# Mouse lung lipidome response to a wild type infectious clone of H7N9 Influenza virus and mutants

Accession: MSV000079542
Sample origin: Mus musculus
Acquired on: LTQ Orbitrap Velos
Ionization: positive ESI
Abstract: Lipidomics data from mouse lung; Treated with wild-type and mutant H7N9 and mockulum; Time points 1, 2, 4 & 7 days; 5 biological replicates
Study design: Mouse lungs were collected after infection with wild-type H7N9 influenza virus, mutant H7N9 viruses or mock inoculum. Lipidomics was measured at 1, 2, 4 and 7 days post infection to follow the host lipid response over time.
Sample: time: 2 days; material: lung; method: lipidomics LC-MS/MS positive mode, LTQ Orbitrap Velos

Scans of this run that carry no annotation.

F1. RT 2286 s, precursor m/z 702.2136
# large [> 20 %]
684.441; 685.583; 184.137
# medium [5–20 %]
667.258; 445.181; 659.976; 503.407; 642.664; 554.428; 644.460; 429.128; 517.465; 686.582; 639.378; 403.092; 507.123; 364.272; 417.206; 520.458; 491.572; 614.277; 565.934

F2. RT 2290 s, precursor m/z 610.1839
# large [> 20 %]
355.070; 285.010; 221.084; 299.062
# medium [5–20 %]
149.045; 281.052; 239.095; 400.985; 415.037; 418.995; 344.977; 266.999

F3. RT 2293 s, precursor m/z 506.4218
# large [> 20 %]
461.283; 488.370; 489.445
# medium [5–20 %]
443.173; 155.068; 409.238; 448.253; 447.438; 394.996
# small [≤ 5 %]
307.202; 419.364; 445.514; 425.234; 141.128; 446.462; 490.793; 470.531; 408.292; 123.012; 418.066; 471.351; 312.257

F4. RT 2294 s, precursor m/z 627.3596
# large [> 20 %]
341.254; 194.925
# medium [5–20 %]
609.598; 569.437; 582.475; 564.586; 592.059; 269.206; 451.050
# small [≤ 5 %]
371.417; 553.423; 581.561; 567.265; 202.939; 551.521; 221.127; 484.464; 585.186; 481.666; 267.231; 495.312; 608.842

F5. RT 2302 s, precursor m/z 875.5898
# large [> 20 %]
690.769; 857.656; 789.523
# medium [5–20 %]
689.911; 817.571; 788.436; 770.580; 830.515; 790.646; 858.692; 815.572; 576.527; 337.178; 791.434; 787.727; 591.388; 844.645; 755.684; 814.569; 616.554; 816.527; 219.257

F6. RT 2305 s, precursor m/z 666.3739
# large [> 20 %]
621.310; 509.185
# medium [5–20 %]
565.248; 335.177; 271.206; 279.115; 453.123
# small [≤ 5 %]
433.155; 223.052

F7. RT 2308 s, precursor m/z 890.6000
# large [> 20 %]
705.682; 803.562; 872.706; 873.709; 651.609; 802.645; 606.306; 855.603; 608.329
# medium [5–20 %]
804.913; 585.482; 832.894; 842.442; 687.375; 791.791; 809.804; 511.445; 644.505; 754.576; 438.282; 673.611; 785.625

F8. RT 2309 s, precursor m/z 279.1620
# large [> 20 %]
204.993; 261.137; 149.021
# medium [5–20 %]
236.912; 243.218; 219.121; 166.999
# small [≤ 5 %]
223.142; 261.963

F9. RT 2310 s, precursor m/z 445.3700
# large [> 20 %]
429.087; 427.380; 307.252; 289.269
# medium [5–20 %]
139.070; 409.457; 341.014
# small [≤ 5 %]
219.237; 400.301; 141.129; 177.078; 193.169; 287.171; 305.243

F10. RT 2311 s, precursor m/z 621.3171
# large [> 20 %]
433.154; 223.052; 279.115; 271.206; 147.117; 215.143; 509.185; 453.123; 244.997
# medium [5–20 %]
377.093; 415.180; 397.060; 321.029; 225.068; 159.081; 239.082; 335.178; 229.098; 213.164; 243.174; 241.062; 312.924

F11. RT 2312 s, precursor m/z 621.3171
# large [> 20 %]
565.288; 509.198
# medium [5–20 %]
335.138; 271.188; 433.263; 603.545; 241.242; 427.236; 415.334; 279.175; 604.530
# small [≤ 5 %]
602.850; 215.120; 566.179; 453.243; 576.331; 585.566; 223.100

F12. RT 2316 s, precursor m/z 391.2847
# large [> 20 %]
148.950; 279.096; 113.054; 260.930; 166.942
# medium [5–20 %]
71.098; 373.294
